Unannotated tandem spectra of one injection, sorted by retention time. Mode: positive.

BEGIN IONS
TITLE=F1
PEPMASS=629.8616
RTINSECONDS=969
192.987 16
221.116 10
239.116 11
277.285 11
289.220 15
314.178 10
331.230 13
347.145 12
349.163 70
350.264 12
387.209 10
495.025 13
501.272 11
504.349 13
610.438 10
611.417 100
612.381 60
613.483 13
END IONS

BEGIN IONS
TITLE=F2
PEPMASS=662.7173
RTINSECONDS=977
218.075 7
219.094 1
236.127 6
322.030 2
336.122 87
337.081 23
338.135 5
354.110 10
449.218 27
450.206 6
495.184 2
543.245 2
549.229 100
550.189 21
551.234 6
593.304 1
618.323 2
619.332 7
END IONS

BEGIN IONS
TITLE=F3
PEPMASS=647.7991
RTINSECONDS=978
223.080 21
272.100 28
331.241 23
366.899 21
367.246 63
443.304 22
517.397 27
527.379 30
576.603 23
578.558 32
601.273 32
602.435 38
603.246 60
603.381 26
629.385 100
630.136 43
630.438 69
633.428 22
END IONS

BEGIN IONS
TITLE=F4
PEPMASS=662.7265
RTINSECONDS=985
196.097 2
218.080 21
220.024 2
236.081 5
336.149 100
337.132 19
338.124 6
354.184 16
449.208 39
450.235 7
463.176 2
543.344 6
544.354 2
549.248 98
550.227 25
551.281 7
619.301 5
620.354 3
END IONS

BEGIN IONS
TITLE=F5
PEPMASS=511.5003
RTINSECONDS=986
174.953 1
283.142 2
296.315 38
297.338 9
327.170 1
364.348 1
425.362 11
426.331 5
427.371 1
443.364 100
444.358 30
445.364 4
452.065 1
493.372 7
494.341 3
END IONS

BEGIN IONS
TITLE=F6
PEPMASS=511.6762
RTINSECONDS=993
175.051 1
296.320 27
297.309 6
327.219 1
408.337 1
425.357 12
426.416 4
427.289 1
437.318 1
443.369 100
444.350 32
445.376 4
493.432 5
494.408 3
END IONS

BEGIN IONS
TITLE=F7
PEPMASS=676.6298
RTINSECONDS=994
218.059 13
232.130 9
236.079 5
336.159 100
337.143 19
338.088 5
350.196 62
351.134 17
354.153 16
368.177 6
449.286 12
463.275 41
464.241 6
549.245 43
550.265 8
563.243 100
564.237 26
565.241 5
END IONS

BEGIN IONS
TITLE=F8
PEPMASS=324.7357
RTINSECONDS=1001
111.143 100
112.119 9
125.127 67
139.103 25
153.103 13
167.030 8
170.142 15
181.034 12
195.200 6
198.173 22
209.067 9
212.193 17
226.164 22
240.208 22
254.191 52
268.231 15
296.278 6
306.286 10
END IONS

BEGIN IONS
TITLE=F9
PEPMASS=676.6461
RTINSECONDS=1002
218.136 12
232.134 9
236.078 3
336.114 85
337.119 20
338.164 4
350.173 51
351.106 11
354.104 9
449.169 10
463.224 30
464.234 7
481.297 4
549.260 43
550.252 11
563.265 100
564.243 16
565.262 4
END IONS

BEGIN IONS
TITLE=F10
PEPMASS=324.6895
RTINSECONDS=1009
111.110 100
123.115 16
124.845 22
125.169 83
139.040 16
152.991 12
184.082 16
185.178 11
194.952 20
198.100 23
209.171 11
226.166 17
240.234 44
254.312 29
268.185 22
282.150 14
303.022 17
306.085 12
END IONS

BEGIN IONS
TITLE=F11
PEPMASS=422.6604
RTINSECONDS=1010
134.091 8
148.093 17
162.075 3
195.037 5
296.270 3
322.248 11
336.231 100
337.251 28
338.228 7
350.269 13
351.302 5
352.330 4
364.326 2
373.209 2
380.149 2
382.179 2
405.434 3
406.299 3
END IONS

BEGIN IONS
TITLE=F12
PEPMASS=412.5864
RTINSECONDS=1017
280.260 31
289.989 19
296.336 21
306.336 35
308.291 100
309.302 20
336.256 16
338.242 13
349.334 11
352.263 13
364.313 16
366.280 20
367.428 13
380.360 13
393.428 13
394.404 68
395.436 13
396.389 14
END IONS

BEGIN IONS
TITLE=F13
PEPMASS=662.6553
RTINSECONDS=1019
218.074 14
219.041 5
236.148 6
336.143 82
337.134 16
338.100 4
354.135 11
448.721 3
449.211 30
450.225 5
467.243 3
495.253 3
543.358 10
549.247 100
550.207 22
551.223 5
619.312 5
646.241 2
END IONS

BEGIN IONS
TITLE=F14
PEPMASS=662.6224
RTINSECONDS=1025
196.088 4
218.072 14
236.079 3
336.134 92
337.100 21
338.251 5
354.104 12
449.218 32
450.118 5
467.236 2
489.318 2
543.334 8
549.214 100
550.269 25
551.270 7
562.269 2
619.302 4
620.262 3
END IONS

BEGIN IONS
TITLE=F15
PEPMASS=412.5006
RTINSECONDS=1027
132.984 10
162.046 9
163.120 23
190.094 9
214.209 9
216.988 19
255.122 14
280.154 8
283.259 19
289.857 16
290.012 10
294.272 9
308.319 49
313.335 15
336.272 10
394.352 100
395.193 17
396.321 13
END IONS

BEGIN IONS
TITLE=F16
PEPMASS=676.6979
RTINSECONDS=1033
218.062 10
219.109 4
232.084 7
236.137 4
336.122 73
337.112 29
338.114 3
350.150 39
351.107 10
354.108 13
368.183 3
449.221 29
463.177 25
549.240 56
550.290 15
551.205 3
563.257 100
564.223 20
END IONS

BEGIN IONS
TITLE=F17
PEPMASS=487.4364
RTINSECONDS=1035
198.147 2
222.999 3
255.211 2
264.990 2
305.146 23
306.105 3
315.228 2
316.210 2
328.210 4
345.178 2
353.272 3
371.114 2
429.295 4
441.221 3
442.189 4
445.259 100
446.160 18
446.526 2
END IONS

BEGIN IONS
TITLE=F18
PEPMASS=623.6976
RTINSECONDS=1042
209.133 6
227.013 7
237.054 5
241.141 6
257.122 12
271.153 12
279.181 5
289.108 5
293.177 9
331.271 8
349.225 27
350.237 10
367.216 100
368.226 17
385.249 19
595.438 6
605.384 41
606.480 21
END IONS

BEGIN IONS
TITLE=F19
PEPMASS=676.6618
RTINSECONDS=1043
218.137 16
232.060 8
336.141 100
337.085 12
350.163 48
351.141 8
352.088 5
354.171 10
368.220 4
449.258 17
463.220 22
464.230 12
465.204 4
549.202 44
550.226 11
563.261 90
564.291 22
565.276 5
END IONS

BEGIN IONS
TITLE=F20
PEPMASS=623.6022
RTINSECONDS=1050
211.213 19
221.070 15
223.130 18
225.000 12
241.091 12
250.147 14
251.028 11
259.135 14
265.206 25
331.210 18
349.185 38
350.175 18
367.165 100
368.333 16
385.183 23
577.190 14
605.317 66
606.370 41
END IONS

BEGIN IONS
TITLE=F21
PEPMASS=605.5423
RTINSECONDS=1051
195.075 26
223.111 17
225.133 17
241.080 32
247.128 21
251.207 13
275.176 26
331.199 19
332.180 20
349.181 100
350.274 37
437.188 16
489.174 32
489.990 18
541.147 18
562.226 57
563.511 21
587.089 27
END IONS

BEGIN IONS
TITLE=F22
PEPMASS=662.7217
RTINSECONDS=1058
218.068 16
336.131 90
337.146 12
338.032 6
354.099 9
405.107 3
449.234 33
450.117 4
495.310 9
496.169 5
543.362 8
544.383 4
549.255 100
550.227 28
551.287 25
607.213 7
607.397 4
619.304 10
END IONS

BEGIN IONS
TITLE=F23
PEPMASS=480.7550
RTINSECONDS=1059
283.076 9
338.163 3
351.225 3
353.120 3
353.660 4
387.153 4
408.377 100
409.391 24
410.349 4
420.422 4
422.382 6
448.454 3
461.331 4
462.375 4
463.408 5
464.330 18
465.239 3
479.219 3
END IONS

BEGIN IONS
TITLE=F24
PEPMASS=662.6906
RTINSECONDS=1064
218.110 9
236.133 6
336.113 100
337.222 17
338.201 7
354.107 10
449.231 34
450.258 10
495.236 17
496.208 5
543.338 11
549.228 88
550.225 28
551.248 39
552.256 10
607.329 27
608.239 4
619.269 9
END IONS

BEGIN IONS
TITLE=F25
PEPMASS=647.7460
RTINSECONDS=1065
235.019 14
273.123 5
291.083 20
329.119 15
347.162 16
385.207 42
386.167 11
403.208 5
423.192 5
441.302 100
442.285 40
443.276 4
527.389 6
535.250 6
591.350 63
592.368 28
603.316 7
629.239 9
END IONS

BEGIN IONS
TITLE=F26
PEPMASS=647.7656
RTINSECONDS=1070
235.003 10
273.078 4
291.051 11
292.039 4
311.059 3
329.096 14
347.140 16
367.142 5
385.166 26
386.211 6
403.161 3
441.269 100
442.270 24
479.235 4
535.313 8
536.277 3
591.345 38
592.377 18
END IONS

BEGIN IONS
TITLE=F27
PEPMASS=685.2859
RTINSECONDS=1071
301.121 33
302.189 10
303.188 9
355.993 8
357.208 16
359.171 10
361.338 6
405.321 5
429.040 8
430.987 5
636.780 7
637.370 100
638.388 45
639.292 22
640.217 21
661.384 6
668.414 9
669.363 6
END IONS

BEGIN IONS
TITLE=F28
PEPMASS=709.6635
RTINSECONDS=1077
487.126 3
521.151 5
607.345 3
609.318 3
653.246 18
654.216 12
655.209 6
662.497 3
663.410 8
664.297 8
677.414 3
690.647 6
693.281 100
694.286 37
695.272 56
696.053 3
701.866 4
707.381 4
END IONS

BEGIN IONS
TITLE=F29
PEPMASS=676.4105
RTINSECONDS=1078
218.118 14
232.020 9
336.137 80
337.100 18
341.115 12
350.105 47
351.066 12
352.146 16
354.085 26
449.170 21
463.259 36
464.147 11
549.221 63
563.242 100
564.207 26
565.240 16
623.522 10
659.447 9
END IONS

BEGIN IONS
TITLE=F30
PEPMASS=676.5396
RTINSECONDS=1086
218.112 28
294.762 12
336.165 100
337.154 41
350.137 75
419.298 10
449.324 27
463.027 9
463.236 26
543.192 9
549.216 61
563.266 100
564.212 19
565.220 18
598.084 15
603.523 10
657.372 10
668.216 9
END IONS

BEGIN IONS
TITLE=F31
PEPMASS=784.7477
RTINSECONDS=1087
241.303 60
501.296 40
504.273 47
527.187 41
575.459 41
601.616 48
678.241 40
701.147 39
721.162 44
744.211 43
749.292 39
752.084 42
753.147 84
764.579 100
765.294 39
767.489 39
777.710 38
781.178 63
END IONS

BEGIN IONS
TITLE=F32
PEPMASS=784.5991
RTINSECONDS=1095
240.209 35
450.168 50
501.226 59
502.201 34
503.433 36
654.290 51
701.209 46
704.837 46
722.179 77
736.774 50
740.360 65
746.272 36
760.991 33
764.134 65
764.626 32
766.324 34
766.683 31
767.508 100
END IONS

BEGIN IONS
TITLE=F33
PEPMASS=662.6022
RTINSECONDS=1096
218.148 18
336.087 84
337.105 8
374.136 7
449.237 32
495.219 54
496.184 15
543.332 43
544.277 9
549.219 100
550.240 16
551.289 54
552.255 24
569.147 8
607.194 24
607.394 21
619.251 12
636.494 8
END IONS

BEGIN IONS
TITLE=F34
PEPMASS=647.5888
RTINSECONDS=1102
291.234 12
307.272 10
329.131 24
347.169 12
385.206 31
441.212 100
442.249 32
527.387 15
535.037 8
549.263 10
558.085 10
566.220 13
585.201 10
588.928 9
591.264 13
592.317 10
603.170 12
640.231 9
END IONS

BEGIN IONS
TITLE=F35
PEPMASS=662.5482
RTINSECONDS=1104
336.145 100
337.125 10
354.094 15
449.203 52
450.202 12
495.249 44
543.312 64
544.349 9
548.866 8
549.315 61
550.202 20
551.286 39
552.272 10
562.147 8
564.119 8
607.217 36
619.245 11
621.073 9
END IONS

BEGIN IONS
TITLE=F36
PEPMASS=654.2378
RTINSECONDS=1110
186.105 38
196.122 84
197.178 64
210.143 85
214.100 95
228.159 66
412.286 63
427.338 45
440.146 100
441.050 31
447.209 34
527.260 48
541.316 60
553.756 34
570.375 31
590.003 56
627.380 35
635.415 58
END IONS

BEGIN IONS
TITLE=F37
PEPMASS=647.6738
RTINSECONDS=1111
234.945 26
385.097 69
386.198 25
410.053 27
441.299 100
442.285 21
527.326 43
564.108 31
566.273 29
583.618 24
584.243 22
591.253 59
603.286 29
604.238 23
623.686 19
630.804 25
643.884 25
645.926 26
END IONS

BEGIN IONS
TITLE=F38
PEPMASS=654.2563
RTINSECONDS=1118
196.108 39
210.139 100
214.134 36
228.161 48
244.052 54
381.397 21
440.172 61
440.937 22
441.216 29
492.084 20
528.335 18
534.960 30
541.243 33
553.657 29
598.929 20
608.869 21
626.284 45
632.928 18
END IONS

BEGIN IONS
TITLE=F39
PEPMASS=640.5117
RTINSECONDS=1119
185.916 20
196.009 100
214.085 90
310.069 29
420.272 25
427.196 56
523.178 24
527.288 61
528.166 29
544.991 19
559.154 90
582.460 19
583.035 26
611.827 31
612.235 20
622.223 41
624.647 48
625.118 23
END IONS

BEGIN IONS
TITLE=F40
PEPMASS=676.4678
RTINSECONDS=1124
218.140 16
267.996 12
336.113 55
350.015 15
350.274 13
351.152 10
352.022 14
463.261 19
532.084 10
549.193 14
550.254 12
563.251 100
565.241 10
587.428 14
601.678 15
629.000 17
665.647 15
669.085 14
END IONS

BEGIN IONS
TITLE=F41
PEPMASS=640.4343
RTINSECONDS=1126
196.114 100
214.124 59
359.679 21
427.238 22
428.524 22
443.064 21
465.366 24
512.241 20
527.249 35
528.267 44
558.091 24
561.326 43
562.303 27
599.642 34
612.285 35
617.209 31
622.035 29
622.325 60
END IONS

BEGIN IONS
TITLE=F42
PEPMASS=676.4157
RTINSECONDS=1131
316.053 12
336.160 76
350.160 100
351.147 13
354.157 11
449.265 20
463.199 21
464.252 11
521.303 11
549.241 13
563.245 57
590.077 10
615.139 12
617.085 11
638.506 15
648.001 13
654.178 11
668.355 10
END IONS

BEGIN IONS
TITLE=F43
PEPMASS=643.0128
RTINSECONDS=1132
214.120 100
264.991 43
361.866 41
542.208 40
542.676 52
568.148 35
571.005 75
581.210 39
589.303 43
597.810 42
613.395 48
614.242 51
614.559 93
622.741 41
623.242 38
625.960 56
626.183 59
641.229 74
END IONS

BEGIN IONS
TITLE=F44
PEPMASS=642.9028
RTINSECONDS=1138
213.996 49
215.273 60
411.147 37
460.741 70
525.124 54
553.222 37
580.835 37
594.244 37
596.325 52
596.683 40
597.960 38
599.260 41
612.224 100
613.304 46
615.710 52
626.334 50
639.897 52
641.369 46
END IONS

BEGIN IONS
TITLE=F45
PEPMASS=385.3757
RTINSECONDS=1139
227.147 14
236.985 12
240.995 14
243.222 12
245.130 15
250.209 11
253.103 15
256.161 9
257.039 9
279.209 11
311.178 14
325.116 11
331.111 13
337.221 12
349.172 12
365.210 21
367.236 100
368.177 32
END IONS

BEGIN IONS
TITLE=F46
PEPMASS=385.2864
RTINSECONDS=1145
185.089 12
213.184 11
222.741 9
223.183 13
229.041 11
233.140 15
243.037 9
253.061 12
259.187 11
261.090 11
309.278 10
314.303 10
337.195 11
349.176 18
355.235 12
366.272 9
367.280 100
368.231 9
END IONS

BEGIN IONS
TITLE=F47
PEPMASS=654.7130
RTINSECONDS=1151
196.170 84
197.133 28
210.151 100
211.147 16
214.119 39
227.927 21
359.178 32
427.209 18
441.136 40
441.320 15
526.991 36
541.097 41
541.268 19
587.254 24
591.209 12
626.242 35
627.491 16
631.596 19
END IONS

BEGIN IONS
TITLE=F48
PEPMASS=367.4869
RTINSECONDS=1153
193.053 22
201.022 21
233.991 17
235.110 15
241.240 17
243.085 17
249.001 32
259.138 35
276.201 24
278.203 29
294.091 17
296.178 30
309.166 37
322.240 15
331.210 15
332.022 15
349.212 100
350.135 20
END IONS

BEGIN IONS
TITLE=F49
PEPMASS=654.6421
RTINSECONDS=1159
185.961 19
195.022 20
196.043 80
197.082 19
210.064 100
211.002 31
214.154 98
228.156 34
314.246 49
315.178 19
398.158 20
427.206 19
442.149 21
458.772 23
528.240 30
541.229 91
626.201 44
638.210 20
END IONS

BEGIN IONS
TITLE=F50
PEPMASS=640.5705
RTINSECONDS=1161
186.204 6
196.092 100
197.169 9
214.055 36
268.147 10
292.053 6
426.272 10
427.201 6
428.085 8
445.274 5
471.428 10
512.460 13
527.086 32
527.286 11
528.222 14
594.178 8
613.272 6
628.180 6
END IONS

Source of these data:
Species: Fungi
Acquired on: amaZon X
Preparation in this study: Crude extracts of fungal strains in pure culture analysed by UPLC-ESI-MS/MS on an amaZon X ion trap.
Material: crude extract of pure fungal culture
Setting: root endosphere isolate
Method: UPLC-ESI-MS/MS, amaZon X
Title: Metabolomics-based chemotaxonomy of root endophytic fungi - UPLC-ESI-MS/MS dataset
